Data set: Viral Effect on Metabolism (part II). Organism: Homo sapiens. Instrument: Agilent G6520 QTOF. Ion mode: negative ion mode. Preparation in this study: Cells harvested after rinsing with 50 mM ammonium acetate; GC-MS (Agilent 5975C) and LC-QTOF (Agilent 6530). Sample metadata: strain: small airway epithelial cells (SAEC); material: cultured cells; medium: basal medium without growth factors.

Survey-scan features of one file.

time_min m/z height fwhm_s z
9.27 220.887 7.6e2 51 -
9.29 156.950 9.9e2 11 -
9.30 352.033 7.8e2 8 -
9.34 780.026 1.2e3 51 -
9.34 208.936 9.1e2 13 -
9.34 186.974 8.2e2 36 -
9.35 380.975 1.7e3 143 -
9.35 248.048 1.6e3 44 -
9.35 220.065 1.2e3 85 -
9.35 217.004 9.4e2 16 -
9.35 473.285 8.5e2 40 -
9.37 116.073 1.3e3 12 -
9.37 137.033 7.7e2 18 -
9.39 194.936 1.5e3 29 -
9.39 258.922 8.9e2 22 -
9.40 215.036 1.4e3 162 -
9.40 365.261 1.3e3 28 -
9.40 250.037 8.3e2 9 -
9.40 138.020 8.0e2 14 -
9.40 304.170 7.8e2 27 -
9.42 289.072 9.6e2 17 -
9.42 341.027 9.6e2 38 -
9.42 265.149 7.7e2 31 -
9.45 271.013 9.6e2 19 -
9.49 334.142 9.8e2 136 -
9.49 606.000 7.7e2 9 -
9.50 176.983 1.6e3 32 -
9.50 275.105 1.4e3 34 -
9.50 325.184 1.1e3 30 -
9.50 388.133 9.4e2 24 -
9.52 276.050 1.0e3 17 -
9.52 265.145 8.7e2 12 -
9.54 119.136 1.0e3 8 -
9.54 208.933 7.9e2 8 -
9.54 680.956 7.5e2 27 -
9.55 432.267 1.0e3 6 -
9.55 347.092 7.9e2 8 -
9.57 327.014 1.3e3 19 -
9.57 394.973 1.3e3 10 -
9.57 347.084 8.0e2 8 -
9.59 165.021 1.2e3 50 -
9.59 365.109 8.8e2 130 -
9.59 459.309 8.6e2 10 -
9.59 196.996 7.9e2 10 -
9.60 194.939 1.4e3 14 -
9.60 286.100 1.4e3 6 -
9.60 208.935 9.9e2 40 -
9.60 234.047 9.1e2 53 -
9.60 307.013 8.5e2 16 -
9.60 390.811 8.4e2 20 -
9.64 361.190 9.2e2 33 -
9.64 318.147 9.1e2 26 -
9.65 881.021 1.2e3 105 -
9.65 261.124 9.6e2 20 -
9.67 275.218 8.7e2 34 -
9.67 391.237 7.9e2 5 -
9.69 345.089 1.7e3 359 -
9.69 239.086 1.0e3 16 -
9.69 210.920 1.0e3 76 -
9.69 334.145 8.8e2 7 -
9.69 794.942 8.0e2 12 -
9.70 173.957 1.5e3 134 -
9.70 276.050 1.2e3 29 -
9.70 327.015 1.2e3 50 -
9.70 449.165 1.1e3 15 -
9.70 220.068 1.0e3 7 -
9.72 480.964 1.2e3 17 -
9.72 352.036 1.1e3 21 -
9.72 185.153 8.9e2 43 -
9.74 259.073 1.7e3 14 -
9.74 275.046 9.3e2 8 -
9.74 277.048 8.0e2 9 -
9.74 244.984 7.6e2 31 -
9.74 261.127 7.6e2 12 -
9.75 241.215 1.6e3 22 -
9.75 365.260 1.1e3 18 -
9.75 608.384 7.5e2 44 -
9.77 220.064 1.1e3 33 -
9.77 449.159 8.5e2 10 -
9.79 263.041 1.3e3 29 -
9.79 194.058 1.0e3 24 -
9.79 448.260 9.8e2 48 -
9.80 194.934 1.4e3 11 -
9.82 487.276 7.9e2 11 -
9.84 271.010 1.1e3 19 -
9.84 286.047 8.0e2 17 -
9.85 275.103 1.4e3 15 -
9.85 434.291 9.1e2 12 -
9.85 210.917 7.8e2 15 -
9.89 434.286 8.6e2 8 -
9.89 258.923 7.7e2 37 -
9.90 234.050 1.0e3 22 -
9.92 253.071 1.5e3 51 -
9.92 291.102 9.0e2 13 -
9.92 354.854 8.1e2 21 -
9.92 347.008 7.8e2 18 -
9.94 344.983 1.2e3 40 -
9.94 325.182 8.1e2 8 -
9.95 183.007 9.7e2 55 -
9.95 388.133 8.2e2 9 -
